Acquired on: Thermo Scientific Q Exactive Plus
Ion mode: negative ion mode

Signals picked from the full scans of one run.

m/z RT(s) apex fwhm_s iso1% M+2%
330.9418 76 1.3e5 3 - -
215.0676 76 1.2e5 3 - -
274.1046 76 1.1e5 3 - -
337.0780 76 9.6e4 5 - -
203.0683 76 9.6e4 4 - -
97.0294 76 9.5e4 6 - -
158.0459 77 1.2e6 3 - -
159.0300 77 1.1e6 3 - -
207.0511 77 1.1e6 3 - -
295.0672 77 1.1e6 3 - -
144.0303 77 1.0e6 9 - -
85.0295 77 9.7e5 3 - -
132.0667 77 9.6e5 3 - -
119.0349 77 9.4e5 3 - -
369.1039 77 8.9e5 3 - -
319.1147 77 8.9e5 3 - -
323.0986 77 8.5e5 3 - -
902.2993 77 8.4e5 2 71 -
87.0088 77 8.3e5 7 - -
189.0406 77 8.2e5 3 - -
215.1039 77 8.1e5 4 - -
249.0616 77 8.0e5 3 - -
289.0679 77 7.7e5 3 - -
225.0631 77 7.6e5 3 - -
139.0513 77 7.5e5 3 - -
413.1303 77 7.3e5 3 - -
221.0667 77 6.9e5 3 - -
185.0457 77 6.9e5 3 - -
155.0463 77 6.5e5 3 - -
251.0774 77 6.4e5 3 - -
187.0361 77 6.3e5 3 - -
275.0886 77 6.1e5 3 - -
200.0566 77 5.9e5 3 - -
419.1306 77 5.8e5 2 - -
189.0518 77 5.7e5 2 - -
219.0511 77 5.7e5 3 - -
116.0717 77 5.6e5 6 - -
156.0302 77 5.6e5 3 - -
777.2352 77 5.6e5 2 72 -
228.0992 77 5.5e5 2 - -
114.0560 77 5.4e5 3 - -
318.1306 77 5.3e5 3 - -
165.0227 77 5.2e5 3 - -
292.1040 77 5.0e5 3 - -
171.0301 77 4.8e5 4 - -
217.0355 77 4.7e5 5 - -
184.0252 77 4.7e5 2 - -
260.0881 77 4.7e5 3 - -
234.0621 77 4.6e5 3 - -
246.0620 77 4.6e5 3 - -
137.0356 77 4.6e5 4 - -
306.0832 77 4.4e5 3 - -
294.0840 77 4.4e5 3 - -
184.0728 77 4.3e5 3 - -
94.0298 77 4.2e5 3 - -
216.0880 77 4.2e5 3 - -
311.0985 77 4.0e5 3 - -
257.1145 77 4.0e5 2 - -
262.0570 77 3.9e5 3 - -
192.0336 77 3.9e5 3 - -
232.0827 77 3.8e5 3 - -
305.0880 77 3.8e5 3 - -
332.1100 77 3.7e5 3 - -
142.0509 77 3.7e5 3 - -
175.0613 77 3.6e5 4 - -
215.0563 77 3.5e5 5 - -
272.0778 77 3.5e5 10 - -
188.0929 77 3.4e5 3 - -
88.0404 77 3.4e5 3 - -
235.0460 77 3.4e5 3 - -
190.0723 77 3.4e5 3 - -
179.0563 77 3.4e5 4 - -
247.0459 77 3.3e5 3 - -
519.1572 77 3.2e5 3 - -
276.0727 77 3.2e5 4 - -
231.0511 77 3.1e5 3 - -
185.0933 77 3.1e5 5 - -
112.0403 77 3.0e5 3 - -
300.0729 77 3.0e5 3 - -
220.0826 77 3.0e5 3 - -
293.0881 77 3.0e5 3 - -
248.0776 77 3.0e5 7 - -
283.1036 77 3.0e5 3 - -
181.0179 77 3.0e5 4 - -
173.0457 77 2.9e5 8 - -
263.0772 77 2.9e5 3 - -
265.0929 77 2.9e5 3 - -
295.0497 77 2.8e5 3 - -
206.0492 77 2.8e5 2 - -
277.0565 77 2.7e5 3 - -
261.0618 77 2.7e5 3 - -
235.0823 77 2.7e5 3 - -
274.0933 77 2.7e5 4 - -
201.0408 77 2.7e5 3 - -
264.0729 77 2.6e5 4 - -
185.0567 77 2.6e5 3 - -
320.0988 77 2.6e5 3 - -
154.0147 77 2.6e5 4 - -
171.0412 77 2.5e5 7 - -
116.0352 77 2.5e5 3 - -
278.0884 77 2.5e5 3 - -
288.0363 77 2.5e5 3 - -
230.0306 77 2.5e5 4 - -
166.0148 77 2.5e5 3 - -
291.0724 77 2.5e5 3 - -
246.1096 77 2.4e5 2 - -
217.0831 77 2.4e5 3 - -
325.1142 77 2.4e5 3 - -
281.0877 77 2.4e5 3 - -
292.0676 77 2.4e5 4 - -
303.1198 77 2.3e5 3 - -
395.1192 77 2.3e5 2 - -
288.1091 77 2.3e5 3 - -
176.0566 77 2.3e5 3 - -
309.0828 77 2.3e5 3 - -
317.0990 77 2.3e5 3 - -
336.0940 77 2.3e5 3 - -
321.0829 77 2.2e5 3 - -
339.0935 77 2.2e5 3 - -
201.1246 77 2.2e5 6 - -
273.1095 77 2.1e5 4 - -
358.1254 77 2.1e5 2 - -
316.1148 77 2.1e5 3 - -
143.0352 77 2.1e5 3 - -
258.0623 77 2.0e5 2 - -
273.0730 77 2.0e5 3 - -
253.0931 77 2.0e5 4 - -
363.1412 77 2.0e5 2 - -
867.2916 77 2.0e5 2 - -
223.0823 77 1.9e5 3 - -
212.0566 77 1.9e5 7 - -
353.1093 77 1.9e5 3 - -
203.0564 77 1.8e5 4 - -
371.1199 77 1.8e5 4 - -
99.0451 77 1.8e5 4 - -
295.1035 77 1.8e5 3 - -
247.0939 77 1.7e5 3 - -
308.0989 77 1.7e5 3 - -
262.0931 77 1.7e5 3 - -
374.1092 77 1.7e5 3 - -
278.1246 77 1.7e5 3 - -
244.0940 77 1.7e5 3 - -
131.0462 77 1.7e5 3 - -
217.0718 77 1.7e5 4 - -
188.0665 77 1.6e5 6 - -
254.1148 77 1.5e5 2 - -
325.0780 77 1.5e5 4 - -
110.0248 77 1.5e5 3 - -
304.1040 77 1.5e5 4 - -
114.0197 77 1.4e5 4 - -
276.1090 77 1.4e5 3 - -
341.1090 77 1.4e5 3 - -
313.1406 77 1.4e5 2 - -
279.0723 77 1.4e5 3 - -
231.0988 77 1.3e5 4 - -
190.0182 77 1.3e5 4 - -
300.1199 77 1.3e5 3 - -
259.0459 77 1.3e5 3 - -
264.1090 77 1.3e5 3 - -
287.0887 77 1.3e5 4 - -
357.1044 77 1.2e5 3 - -
307.1037 77 1.2e5 3 - -
351.0939 77 1.2e5 5 - -
289.1044 77 1.2e5 2 - -
126.0562 77 1.2e5 5 - -
305.0989 77 1.2e5 6 - -
355.0886 77 1.2e5 2 - -
187.0613 77 1.1e5 4 - -
303.0726 77 1.1e5 3 - -
124.0404 77 9.7e4 9 - -
139.0037 77 9.7e4 2 - -
98.0246 77 9.5e4 3 - -
154.0511 77 2.4e5 4 - -
182.0461 77 1.7e5 4 - -
391.1360 77 1.6e5 5 - -
259.0937 77 1.3e5 4 - -
127.0402 77 1.0e5 6 - -
302.1357 77 9.6e4 7 - -
180.0304 78 6.4e5 3 - -
303.0835 78 3.9e5 7 11 -
197.0457 78 2.8e5 6 - -
136.0404 78 1.4e5 5 - -
173.0820 79 8.8e5 5 9 -
233.0668 79 4.1e5 8 - -
144.0667 79 3.5e5 6 - -
813.2755 79 2.4e5 5 - -
207.0876 79 1.6e5 32 - -
102.0560 79 1.2e5 7 - -
254.1036 79 1.1e5 3 - -
222.9919 80 3.4e5 5 - -
170.0460 80 2.9e5 6 - -
274.0571 80 2.6e5 8 - -
162.0423 80 9.8e4 3 - -
198.0886 80 8.8e4 4 - -
287.9818 80 8.3e4 3 - -
242.0671 80 1.8e5 8 - -
357.1404 80 1.3e5 4 - -
214.0221 80 1.2e5 7 - -
361.1406 81 9.9e5 4 22 -
383.1225 81 4.8e5 4 21 -
100.0404 81 3.9e5 7 - -
231.1351 81 3.4e5 8 - -
163.0402 81 2.7e5 4 - -
179.0213 81 2.3e5 4 - -
272.0889 81 2.3e5 7 - -
254.0671 81 2.2e5 10 - -
244.0827 81 1.6e5 9 - -
181.0636 81 1.4e5 4 - -
93.0345 81 1.2e5 4 - -
119.0502 81 1.1e5 5 - -
230.1034 81 1.1e5 5 - -
270.0619 81 1.0e5 5 - -
195.0513 81 1.0e5 6 - -
334.0048 81 8.5e4 4 - -
230.0671 82 7.1e5 8 10 -
203.1039 82 4.1e5 4 - -
389.1202 82 3.3e5 6 14 -
226.0722 82 2.9e5 5 - -
399.0963 82 2.7e5 4 - -
596.1340 82 2.3e5 4 - -
427.1722 82 2.0e5 3 - -
248.0542 82 1.8e5 5 - -
424.1467 82 1.7e5 6 - -
325.9972 82 1.3e5 5 - -
225.0882 82 1.2e5 26 - -
324.9893 82 9.0e4 6 - -
223.0283 83 4.4e5 9 9 -
257.0781 83 3.4e5 6 13 -
262.0933 83 1.7e5 11 - -
270.1095 83 1.6e5 5 - -
164.0718 84 1.1e6 22 10 -
237.0729 84 9.6e4 5 - -
304.1515 84 8.5e4 4 - -
308.0809 84 8.2e4 5 - -
230.1147 85 1.6e5 4 - -
117.0145 85 1.2e5 4 - -
175.0158 85 1.0e5 8 - -
213.0404 86 9.5e4 7 - -
187.1089 87 4.0e5 12 11 -
244.1303 87 2.6e5 4 - -
241.0831 87 9.7e4 5 - -
131.0350 87 5.5e5 18 5 -
346.1620 87 1.7e5 5 20 -
87.0451 87 1.4e5 7 - -
216.9444 88 1.4e5 8 - -
187.0249 88 7.4e5 5 7 -
432.1200 88 2.6e5 4 20 -
302.0334 88 2.4e5 6 22 16
310.0414 88 1.8e5 6 - -
274.1410 88 1.0e5 4 - -
99.0088 89 1.0e6 6 4 -
282.0845 89 6.1e5 5 9 -
238.0722 89 3.8e5 10 14 -
257.0281 89 2.9e5 5 - -
400.1109 89 1.9e5 4 - -
287.9575 89 1.8e5 5 - -
288.9657 89 1.5e5 4 - -
347.0310 89 8.3e4 7 - -
273.0731 89 1.0e6 6 13 -
227.0675 89 7.2e5 6 10 -
246.0620 89 3.6e5 5 12 -
345.0940 89 2.9e5 5 16 -
340.0674 89 1.7e5 5 23 -
385.1003 89 1.1e5 5 - -
88.0040 89 9.0e4 160 - -
189.0882 90 1.1e6 4 6 -
317.0991 90 1.0e6 5 12 3
267.0736 90 9.1e5 6 12 3
130.0510 90 5.5e5 6 6 -
290.0632 90 2.7e5 6 - -
162.0197 90 1.9e5 7 - -
360.1413 90 1.6e5 5 - -
160.0404 90 1.0e5 7 - -
146.0823 90 9.9e4 6 - -
217.1195 91 3.2e5 5 9 -
200.0566 92 8.5e5 5 7 -
185.0093 92 6.8e5 5 8 -
196.0253 92 3.8e5 5 10 -
332.1465 92 2.8e5 5 15 -
215.1040 92 2.1e5 5 - -
103.0401 92 9.7e5 5 4 -
237.0077 92 2.8e5 10 - -
139.0037 92 1.0e5 5 - -
274.0935 93 1.4e5 8 - -
283.0686 93 9.4e4 6 - -
135.0122 93 8.3e4 7 - -
213.0883 93 2.4e5 6 9 -
284.0259 93 2.1e5 13 - -
188.0930 94 2.0e5 5 - -
206.0572 94 1.1e5 5 - -
161.9867 94 9.7e4 20 - -
294.0943 94 8.5e4 5 - -
144.0303 95 2.0e5 7 - -
218.1145 95 1.1e5 6 - -
308.1101 95 9.0e4 6 - -
228.0992 96 1.9e5 13 - -
246.0985 96 1.8e5 10 - -
215.1402 96 6.1e5 6 10 -
157.0507 96 4.5e5 11 - -
233.0669 96 4.2e5 5 10 -
156.0668 96 4.1e5 10 7 -
198.0746 96 1.5e5 7 - -
309.0942 96 1.5e5 6 - -
314.0884 96 1.5e5 6 - -
576.2828 96 1.4e5 4 28 -
269.0668 96 1.1e5 7 - -
196.0729 96 9.8e4 6 - -
159.0663 97 1.0e6 4 - -
281.0992 97 4.3e5 8 10 -
276.0178 97 4.2e5 11 8 -
361.1070 97 3.8e5 6 17 39
133.0507 97 3.1e5 5 - -
491.1938 97 2.5e5 6 22 -
406.1045 97 2.4e5 8 18 -
369.1146 97 1.8e5 6 18 -
360.0992 97 1.5e5 7 - -
292.1404 97 1.3e5 19 16 -
368.0836 97 1.0e5 6 - -
317.0209 97 9.9e4 6 - -
240.0992 97 8.9e4 8 - -
259.1301 98 6.8e5 6 10 -
181.0369 98 2.7e5 5 - -
197.0457 98 2.2e5 7 11 -
209.0492 98 1.9e5 5 - -
217.0719 98 9.0e4 8 - -
153.0324 99 8.1e5 5 4 -
214.0723 99 5.0e5 6 10 -
219.0512 99 2.7e5 5 7 -
212.0567 99 1.1e5 18 - -
266.0897 99 5.4e5 6 10 -
163.0613 99 4.4e5 5 - -
230.0130 99 2.3e5 6 - -
213.0519 100 2.0e5 7 14 -
355.1248 100 1.9e5 6 12 -
275.0100 100 1.2e5 19 - -
142.0510 101 1.5e5 8 - -
235.0726 101 1.2e5 7 - -
244.0464 101 1.0e5 12 - -
302.1359 102 1.5e5 7 18 -
144.0667 103 6.9e5 13 6 -
186.0773 103 5.5e5 10 8 -
201.0407 105 1.6e5 11 11 -
213.1247 105 2.0e5 6 11 -
94.0298 106 4.8e5 7 5 -
601.1624 106 2.5e5 5 28 8
170.0460 106 1.6e5 7 10 -
88.9881 106 7.0e5 31 - -
188.0930 106 3.2e5 5 9 -
145.0507 107 3.6e5 13 7 -
216.0338 107 1.5e5 5 - -
226.0359 107 9.7e4 7 - -
205.0719 108 4.3e5 20 9 -
303.9889 108 9.9e4 6 - -
227.0539 108 9.2e4 6 - -
93.0346 108 8.7e4 6 - -
184.0617 108 1.0e6 7 8 -
249.0982 109 1.1e5 13 13 -
163.0613 111 6.6e5 7 6 -
167.0351 111 2.1e5 8 9 -
315.1201 112 9.7e4 9 14 -
204.0879 114 2.1e5 8 10 -
181.0370 115 4.8e5 8 6 2
330.0695 115 1.8e5 7 10 -
116.9286 116 4.3e5 5 - -
160.0075 116 1.9e5 6 - -
115.0401 116 8.5e5 12 - -
257.0783 116 1.7e5 8 11 -
320.0737 116 1.5e5 8 - -
303.0836 116 1.5e5 8 12 -
273.1096 117 9.3e4 7 16 -
155.0464 117 9.0e4 7 - -
201.1247 118 8.4e4 8 - -
115.0401 119 9.9e5 3 - -
243.0512 122 1.4e5 8 11 -
116.9286 122 4.2e5 6 - -
166.0147 124 9.0e4 6 - -
239.0676 125 1.4e5 7 11 -
216.0879 125 1.1e5 11 - -
147.0664 126 3.1e5 7 6 -
126.9972 127 1.4e5 11 5 5
243.1465 127 8.8e4 7 14 -
116.9286 131 4.2e5 6 - -
165.0419 131 4.1e5 5 - -
291.1023 132 2.5e5 7 13 5
332.1466 132 1.4e5 8 13 -
302.1360 132 9.7e4 8 12 -
179.0386 132 4.8e5 7 6 4
188.0930 134 5.5e5 8 9 -
87.0452 134 2.7e5 7 5 -
254.0673 134 2.4e5 10 13 -
197.0457 135 1.7e5 11 10 -
135.0453 135 8.7e4 8 9 -
206.0460 136 1.3e5 60 - -
165.0418 136 6.6e5 5 - -
424.1465 136 8.4e4 36 19 -
161.9868 137 1.7e5 7 - -
215.1403 139 3.1e5 7 10 -
165.0419 140 8.9e5 3 - -
217.1195 140 2.7e5 9 10 -
295.0937 141 1.1e5 8 28 -
